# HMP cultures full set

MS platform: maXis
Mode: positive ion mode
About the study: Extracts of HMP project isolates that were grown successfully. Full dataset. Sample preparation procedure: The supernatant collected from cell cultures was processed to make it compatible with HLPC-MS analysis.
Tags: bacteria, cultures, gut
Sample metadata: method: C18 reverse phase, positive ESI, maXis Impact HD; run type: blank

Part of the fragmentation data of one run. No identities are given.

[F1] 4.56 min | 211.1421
ProductMz	Abund
211.1422	100
86.0899	23
138.1249	7
183.1483	7
98.0531	6
114.0898	5
209.1255	4
140.0433	4
95.0072	4
179.0215	4
162.0048	3
127.0619	3
155.1524	3
167.1231	3

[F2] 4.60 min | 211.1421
ProductMz	Abund
211.1413	100
86.0892	14
183.1486	9
98.0572	5
114.0863	4
143.9870	2
138.1245	2
168.9392	2
88.9426	2
206.0040	2
154.0658	2
181.0768	2
137.0935	2
188.9705	2

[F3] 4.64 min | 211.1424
ProductMz	Abund
211.1413	100
86.0886	13
183.1492	6
154.0590	6
138.1243	5
114.0877	5
167.1508	4
171.1087	4
187.1153	3
125.0651	2
133.0368	2
98.0556	2
195.1293	2
185.1188	2

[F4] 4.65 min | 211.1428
ProductMz	Abund
211.1411	100
98.0531	13
86.0920	8
149.0090	8
183.1438	7
154.0719	5
206.0361	5
79.0446	4
152.1100	4
171.9805	4
189.0834	4
109.0438	4
186.9751	4
196.0833	4

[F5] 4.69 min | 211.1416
ProductMz	Abund
211.1420	100
86.0903	12
154.0687	6
183.1445	5
98.0518	2
84.9549	2
146.9871	2
196.0926	2
87.0362	2
87.0978	2
77.0345	2
164.9334	2
181.1074	2
114.0814	2

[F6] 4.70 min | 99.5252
ProductMz	Abund
97.0219	100
88.0164	93
96.0035	58
97.0017	28
86.9963	20
79.0047	12
87.0344	10
90.9412	7
74.9658	6

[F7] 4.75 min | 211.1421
ProductMz	Abund
211.1419	100
183.1450	13
86.0894	8
154.0707	6
138.1223	3
114.0844	3
191.0399	3
87.0915	2
98.0530	2
139.1279	2
83.0423	2
192.0979	2
123.1074	2
129.0374	2

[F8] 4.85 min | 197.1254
ProductMz	Abund
197.1270	100
141.1350	13
169.1329	10
98.0539	7
154.0698	7
113.0662	4
164.9657	4
168.0312	3
95.0093	3
153.0530	3
98.9821	3
181.0828	3
100.0640	3
161.9944	3

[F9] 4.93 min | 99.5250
ProductMz	Abund
97.0221	100
88.0159	59
79.0107	18
86.9958	16
96.0007	15
86.0157	12
80.0115	10

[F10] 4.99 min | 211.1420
ProductMz	Abund
211.1419	100
86.0903	28
149.0051	8
154.0718	8
183.1450	7
138.1185	6
98.0535	6
183.9934	5
149.9904	4
97.0610	4
118.9598	4
155.1443	3
143.9952	3
194.1161	3

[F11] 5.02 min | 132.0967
ProductMz	Abund
86.0895	100
132.1000	22
106.0133	16
85.0425	10

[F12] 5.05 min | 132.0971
ProductMz	Abund
86.0907	100
132.0982	41
98.0018	30
97.0041	19
121.0282	13
108.0100	5

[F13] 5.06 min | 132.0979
ProductMz	Abund
86.0883	100
132.0989	38
107.0067	22
111.1142	17
109.0175	12
106.0104	11
90.9404	11
97.0040	11
113.9899	8
119.0153	8
114.0053	7
87.0937	7
126.9183	7

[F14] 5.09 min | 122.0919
ProductMz	Abund
105.0617	100
88.0152	33
98.0135	12
94.0360	9
103.0488	9
109.0433	8
79.0498	7
79.0209	6
114.0199	4

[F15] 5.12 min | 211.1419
ProductMz	Abund
211.1418	100
86.0887	13
155.1524	9
183.1428	7
98.0511	5
154.0648	4
162.0021	4
128.0777	4
168.0355	4
138.1270	3
115.0970	3
194.1008	3
114.0860	3
149.1034	3

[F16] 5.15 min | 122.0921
ProductMz	Abund
105.0632	100
88.0159	43
97.0202	28
84.0334	17
92.0024	14
103.0489	13
79.0110	9
122.0951	8
108.8581	6

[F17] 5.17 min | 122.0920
ProductMz	Abund
105.0640	100
122.0918	56
88.0143	21
115.9911	12
91.0186	12
94.1118	10
111.0339	10
110.0048	9
102.0255	4

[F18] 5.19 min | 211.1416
ProductMz	Abund
211.1419	100
86.0886	14
138.1304	7
183.1482	6
88.9487	4
197.0618	4
182.1141	4
80.9396	4
171.1086	4
154.0691	3
192.9820	3
114.0852	3
206.0092	3
149.9367	3

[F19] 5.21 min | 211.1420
ProductMz	Abund
211.1433	100
86.0884	12
114.0851	5
98.0546	4
139.1259	3
197.9921	3
176.9988	3
154.0573	3
173.9975	3
167.0190	3
201.0123	3
86.0513	2
112.0216	2
138.1311	2

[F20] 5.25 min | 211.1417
ProductMz	Abund
211.1418	100
86.0882	11
102.9621	4
183.1483	4
98.0487	3
114.0853	3
154.0697	3
184.1360	3
149.9383	2
153.1315	2
136.0419	2
170.1862	2
185.1642	2
149.0092	2

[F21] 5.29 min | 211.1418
ProductMz	Abund
211.1422	100
86.0895	18
98.0528	7
154.0779	5
139.1177	3
193.0432	3
183.1308	3
125.9785	3
111.0344	2
111.0833	2
139.0448	2
138.1221	2
184.9770	2
140.1335	2

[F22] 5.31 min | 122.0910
ProductMz	Abund
105.0629	100
88.0142	31
97.0229	15
122.0898	15
98.1203	13
79.0113	12
106.0589	9
102.0275	9

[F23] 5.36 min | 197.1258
ProductMz	Abund
197.1254	100
169.1320	13
98.0533	7
192.9993	5
170.1385	5
111.0041	4
124.1074	4
134.9884	4
170.1200	4
193.0472	4
112.0231	4
127.8858	4
174.9654	4
193.0227	3

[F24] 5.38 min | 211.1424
ProductMz	Abund
211.1411	100
86.0897	15
183.1452	6
138.1257	6
169.0747	5
154.0688	4
175.0042	4
114.0851	3
166.1362	3
90.8990	3
82.0423	3
123.0172	3
145.0370	3
152.0230	3

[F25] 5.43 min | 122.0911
ProductMz	Abund
105.0624	100
97.0218	57
88.0184	31
122.0901	29
111.0338	15
79.0470	13

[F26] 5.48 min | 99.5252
ProductMz	Abund
97.0225	100
96.0032	35
88.0146	33
86.9968	26
97.0014	24
91.0274	12
98.0034	5
88.0414	4
88.1236	4

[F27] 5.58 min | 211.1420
ProductMz	Abund
211.1437	100
86.0904	23
154.0694	13
114.0853	12
98.0544	9
183.1499	6
177.0780	5
125.0682	5
201.0038	5
190.9227	4
157.0682	4
140.1410	4
167.0158	4
171.0096	4

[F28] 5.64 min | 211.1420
ProductMz	Abund
211.1437	100
86.0910	26
154.0752	12
98.0559	12
183.1523	8
138.1229	8
187.0789	5
79.0508	5
165.0048	5
120.9740	4
155.0655	4
96.0461	4
114.0847	4
183.1176	4

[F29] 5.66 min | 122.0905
ProductMz	Abund
105.0632	100
88.0178	38
97.0224	24
122.0877	14
110.0313	11
119.0183	10
113.9565	7
113.0300	6
106.0383	4

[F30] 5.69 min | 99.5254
ProductMz	Abund
97.0214	100
97.0039	56
88.0184	36
96.0040	34
86.9940	28
98.0249	16
87.9910	15
87.0674	13

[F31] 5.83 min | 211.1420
ProductMz	Abund
211.1413	100
183.1458	10
114.0845	7
209.1318	6
177.0387	5
133.0132	5
86.0905	4
135.0860	4
138.1209	4
146.9903	4
167.1491	3
127.0876	3
105.0294	3
143.9971	3

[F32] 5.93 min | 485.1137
ProductMz	Abund
485.1141	100
301.0560	1
225.0565	1
227.0381	1
402.0413	1
149.1264	1
264.9289	1
444.0329	1
269.0053	1
95.0806	1
177.0024	1
228.0524	1
447.9800	1
226.9240	1

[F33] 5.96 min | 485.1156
ProductMz	Abund
485.1151	100
198.1278	3
294.0371	3
348.1180	3
307.0796	3
422.4963	3
163.0557	3
117.0500	2
86.0899	2
226.0588	2
441.0137	2
181.0121	2
209.0317	2
451.3431	2

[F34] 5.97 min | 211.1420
ProductMz	Abund
211.1420	100
86.0912	18
154.0720	14
114.0824	10
98.0539	8
138.0982	5
175.1505	5
149.9377	4
155.1510	4
184.8322	4
138.0774	4
156.1545	4
183.1439	4
162.0043	3

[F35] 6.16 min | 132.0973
ProductMz	Abund
86.0901	100
106.0079	53
97.0059	30
132.0968	27
98.0061	16
121.0212	16
107.0064	16
113.9580	14
89.9004	14
121.9604	11
122.0312	11
118.0166	11

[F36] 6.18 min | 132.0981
ProductMz	Abund
86.0905	100
106.0094	46
115.9594	22
132.0967	20
121.0159	17
98.0021	15
97.0063	14
89.8984	14
92.9418	12
113.9606	11
111.0160	9
113.0124	8

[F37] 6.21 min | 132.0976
ProductMz	Abund
86.0895	100
111.0160	32
97.0030	26
106.0098	25
120.0207	24
132.1010	23
106.0293	23
97.9992	20
109.0136	20
115.9593	16
88.0163	11
119.0192	9
90.0509	8
117.9521	8

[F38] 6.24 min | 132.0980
ProductMz	Abund
86.0884	100
107.0075	38
120.0208	37
106.0072	26
122.0172	23
97.0135	22
121.0218	22
111.0091	19
132.0954	18
87.9978	18
115.9571	15
116.9646	15
118.9595	14
87.0928	12

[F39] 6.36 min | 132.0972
ProductMz	Abund
132.0963	100
111.0140	79
97.0059	49
86.0909	46
106.0107	45
122.0129	28
87.0350	25
112.0236	25
120.0213	25
74.9341	23
129.0232	23
100.0089	22
117.9545	20
118.9975	14

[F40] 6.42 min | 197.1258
ProductMz	Abund
197.1267	100
169.1311	11
151.9756	10
115.9974	8
138.0587	7
153.1375	7
170.1321	7
98.0542	7
139.1436	7
180.0978	7
153.0941	6
115.9477	6
125.1095	6
188.0340	5

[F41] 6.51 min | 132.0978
ProductMz	Abund
86.0892	100
97.0042	57
132.1004	25
115.9577	22
107.0067	20
96.9633	19
110.0121	19
111.0167	19
106.0071	18
113.9562	18
121.0159	16
87.9983	16
109.0133	15
118.0446	13

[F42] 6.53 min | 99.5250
ProductMz	Abund
97.0033	100
88.0181	31
96.0077	30
79.1026	16
79.0118	16
97.0241	13
79.0609	12
88.9989	12

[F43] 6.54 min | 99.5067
ProductMz	Abund
97.0025	100
97.0220	54
86.9987	46
96.0036	41
88.0177	26
91.1093	22
88.0650	14
79.0065	14
77.9892	12

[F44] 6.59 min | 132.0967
ProductMz	Abund
86.0882	100
106.0083	90
132.0983	52
97.0027	49
111.0142	45
115.9584	34
116.0112	25
110.0194	23
97.9998	23
120.0401	23
91.0437	21
109.0132	20
120.0224	17
114.9485	15

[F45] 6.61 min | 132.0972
ProductMz	Abund
86.0894	100
107.0077	87
120.0221	87
106.0056	84
97.0021	64
132.0954	60
109.0139	52
111.0166	47
115.9547	34
119.0168	29
110.0132	25
88.9933	20
113.9595	17
116.9599	15

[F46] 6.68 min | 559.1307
ProductMz	Abund
559.1308	100
225.0427	3
374.0943	2
372.0988	2
300.0594	2
357.0713	2
301.0510	1
299.0778	1
356.0644	1
371.1078	1
299.0550	1
431.1069	1
227.0398	1
285.0106	1

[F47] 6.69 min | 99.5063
ProductMz	Abund
97.0047	100
98.0014	42
87.9998	27
96.0009	24
79.0115	22

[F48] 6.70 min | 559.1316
ProductMz	Abund
559.1312	100
301.0607	3
223.0616	3
357.0657	2
373.0996	2
226.0448	2
355.0711	2
225.0520	2
227.0399	2
300.0601	1
299.0627	1
374.1050	1
372.1036	1
358.0641	1

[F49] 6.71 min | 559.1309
ProductMz	Abund
559.1313	100
223.0579	5
225.0427	3
373.0973	3
286.9997	3
357.0672	3
299.0623	2
300.0594	2
297.0814	2
302.0573	2
283.0359	1
355.0626	1
371.1031	1
375.0679	1

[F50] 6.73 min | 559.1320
ProductMz	Abund
559.1346	100
227.0440	16
331.0089	13
237.0283	12
136.9708	12
316.8723	11
185.8901	11
522.7944	11
235.9247	10
80.9433	9
297.0898	8
357.0722	8
372.0977	8
556.2885	8

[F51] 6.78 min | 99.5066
ProductMz	Abund
97.0052	100
87.9977	87
88.0174	82
97.0202	65
97.9993	43
96.0038	36
88.9960	22
95.0180	22
97.1254	8

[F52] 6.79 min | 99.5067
ProductMz	Abund
97.0029	100
96.0023	22
97.9278	14
94.9391	13
87.9960	12

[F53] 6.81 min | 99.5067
ProductMz	Abund
97.0057	100
96.0012	56
88.0179	43
79.0101	14
87.9970	14
98.0004	14

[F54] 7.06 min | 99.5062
ProductMz	Abund
97.0021	100
88.0158	32
96.0042	20
87.9963	10

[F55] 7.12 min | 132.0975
ProductMz	Abund
86.0887	100
132.0963	64
106.0100	60
97.0035	58
87.9970	26
107.0089	18
109.0129	18
111.0140	15
120.0188	13
110.0079	13
121.0168	8
108.0034	7
97.9999	6
115.0129	6

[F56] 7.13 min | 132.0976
ProductMz	Abund
132.0972	100
86.0888	84
106.0092	56
109.0133	49
98.0006	45
87.0945	41
115.9572	41
107.0063	33
112.0120	28
111.0146	26
97.0039	24
87.9998	16
110.0041	13
88.9946	11

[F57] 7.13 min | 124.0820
ProductMz	Abund
124.0819	100
84.9529	8

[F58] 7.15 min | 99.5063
ProductMz	Abund
97.0037	100
87.9990	23
98.0002	16
88.9964	9
94.9394	9

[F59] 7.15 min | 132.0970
ProductMz	Abund
106.0083	100
97.0034	80
86.0896	71
109.0133	22
120.0214	21
111.0121	15
106.9380	14
88.9943	12
121.9661	11
92.9414	11
98.0030	11
121.0185	11
132.0971	10
120.0061	9

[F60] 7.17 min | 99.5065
ProductMz	Abund
97.0026	100
88.0186	12
87.9990	10
97.0710	9
98.0007	9
74.9278	9
96.0045	8

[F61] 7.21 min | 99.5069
ProductMz	Abund
97.0026	100
87.9981	34
86.9972	9
95.0182	7
87.9474	6
96.0031	6

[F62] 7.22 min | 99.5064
ProductMz	Abund
97.0029	100
98.0015	29
96.0024	10
84.9377	5
88.0177	4
87.9974	4

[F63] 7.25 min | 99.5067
ProductMz	Abund
97.0025	100
98.0018	8
97.0230	8
96.0051	7
76.9248	6

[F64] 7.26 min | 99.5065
ProductMz	Abund
97.0039	100
88.0204	17
98.0059	17
87.9991	15
88.1133	11
87.0050	7

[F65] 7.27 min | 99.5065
ProductMz	Abund
97.0025	100
88.0004	20
88.9961	16
79.0102	11
98.0021	10
97.1085	9
87.0034	7
93.9943	7

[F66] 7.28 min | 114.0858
ProductMz	Abund
108.0069	100
114.0858	86
98.9984	23
99.9995	12
95.8708	12
93.9501	10
109.0049	10
112.0087	10
98.0030	9
111.0110	8
102.1088	6
90.9405	6
108.9500	6
97.0518	5

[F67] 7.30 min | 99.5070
ProductMz	Abund
97.0032	100
98.0000	25
87.9959	19

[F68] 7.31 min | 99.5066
ProductMz	Abund
97.0041	100
96.0028	39
98.0001	32
88.0167	18
90.9423	15
86.9981	9
74.9283	6

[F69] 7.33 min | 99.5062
ProductMz	Abund
97.0037	100
79.0081	8
97.9983	6
92.9420	5
74.9248	3

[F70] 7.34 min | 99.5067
ProductMz	Abund
97.0046	100
98.0040	47
96.0029	30
86.9971	19
88.9939	17
94.9395	15

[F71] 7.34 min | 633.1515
ProductMz	Abund
633.1519	100
373.0946	7
225.0420	5
355.0656	3
167.0539	3
301.0568	3
223.0656	2
285.0110	2
356.0737	2
375.0771	2
447.1176	2
374.1007	2
357.0689	2
224.0652	2

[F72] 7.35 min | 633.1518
ProductMz	Abund
633.1526	100
373.1043	6
225.0440	4
372.1060	4
357.0703	3
355.0703	3
299.0667	2
371.1041	2
227.0384	2
223.0624	2
301.0604	2
356.0737	2
300.0619	2
268.9944	1

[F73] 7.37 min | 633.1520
ProductMz	Abund
633.1509	100
357.0690	5
373.0994	4
225.0477	3
356.0656	2
223.0602	2
299.0676	2
372.0990	2
355.0685	2
301.0637	1
371.1035	1
374.0959	1
227.0346	1
447.1274	1

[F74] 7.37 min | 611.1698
ProductMz	Abund
285.0097	100
355.0688	84
371.1006	75
268.9810	64
223.0623	62
299.0616	58
225.0405	52
356.0717	52
226.0436	40
373.0777	36
300.0601	35
357.0735	35
266.9962	25
429.0909	25

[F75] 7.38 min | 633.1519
ProductMz	Abund
633.1514	100
299.0828	3
300.0645	3
285.0080	2
372.1067	2
550.9751	2
227.0454	2
431.0865	2
432.0726	2
229.2038	2
525.7629	2
181.9761	2
225.0424	2
93.0468	2

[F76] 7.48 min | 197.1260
ProductMz	Abund
197.1271	100
154.9619	12
98.0513	11
84.9565	8
169.1335	7
180.0945	6
141.1323	6
178.1263	6
104.0364	5
170.1355	5
100.0697	5
98.0355	4
154.0699	4
113.0659	4

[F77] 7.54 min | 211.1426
ProductMz	Abund
211.1409	100
86.0903	16
166.2095	6
114.0913	5
154.0745	4
84.0407	4
80.9425	4
155.0681	4
184.1510	4
195.1392	3

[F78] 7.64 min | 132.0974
ProductMz	Abund
86.0900	100
97.0028	58
106.0100	51
132.0992	37
111.0171	28
109.0107	23
98.0018	22
87.9970	18
112.0118	17
88.9946	15
120.0206	15
100.0100	13
115.9565	11
110.0120	10

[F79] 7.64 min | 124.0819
ProductMz	Abund
124.0814	100
116.9662	15
115.9601	11
106.0531	10
84.0369	10
118.9535	9
93.9519	6

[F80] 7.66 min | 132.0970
ProductMz	Abund
86.0895	100
106.0099	73
97.0033	63
132.0977	36
109.0140	35
107.0065	23
111.0126	17
100.0061	16
87.9967	11
121.0186	11
120.0247	8
112.0092	7
115.9561	7
110.0099	6

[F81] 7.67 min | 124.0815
ProductMz	Abund
124.0826	100
88.0177	14
79.0468	10
116.9647	10
106.0683	8
115.9588	8

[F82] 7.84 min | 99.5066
ProductMz	Abund
97.0036	100
87.9993	20
97.9996	19
88.0163	6
97.0493	5

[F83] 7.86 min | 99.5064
ProductMz	Abund
97.0028	100
98.0033	22
87.9967	13
88.9967	9
90.9823	5
92.9324	4

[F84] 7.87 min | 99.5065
ProductMz	Abund
97.0039	100
98.0004	29
87.9958	13
96.0023	8
88.0163	8
74.9309	7

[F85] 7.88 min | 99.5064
ProductMz	Abund
97.0030	100
87.9982	66
92.9404	18
98.0004	14

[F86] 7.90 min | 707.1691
ProductMz	Abund
707.1672	100
373.1001	8
371.1012	5
225.0458	5
299.0783	5
357.0667	5
447.1143	4
300.0597	4
372.1046	4
226.0428	4
223.0620	4
297.0793	3
372.1371	3
285.0197	3

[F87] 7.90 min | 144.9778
ProductMz	Abund
121.9604	100
144.9805	15
123.9599	12
118.0551	11
131.9586	7
132.9595	7
117.9508	4
102.9465	3

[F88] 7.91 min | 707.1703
ProductMz	Abund
707.1701	100
373.1010	7
225.0408	5
299.0634	4
371.0996	4
355.0696	3
357.0664	3
372.1003	3
223.0594	3
226.0406	3
431.0925	2
356.0694	2
447.1201	2
430.0899	2

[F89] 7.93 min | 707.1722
ProductMz	Abund
707.1699	100
355.0667	5
373.1024	5
371.1017	5
225.0445	4
223.0634	3
431.0847	3
301.0622	3
356.0733	3
447.1178	3
357.0667	3
299.0635	3
429.0915	2
374.0926	2

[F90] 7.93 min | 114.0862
ProductMz	Abund
114.0851	100
108.0108	14
74.9281	11
109.0061	11
99.9996	11
100.9954	10
99.0890	7
99.0008	5

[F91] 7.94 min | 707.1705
ProductMz	Abund
707.1708	100
357.0685	10
373.0978	9
431.0855	6
299.0696	5
447.1279	5
355.0680	5
298.0843	4
286.0099	3
356.0711	3
379.3012	3
300.0622	3
371.1044	3
372.0962	3
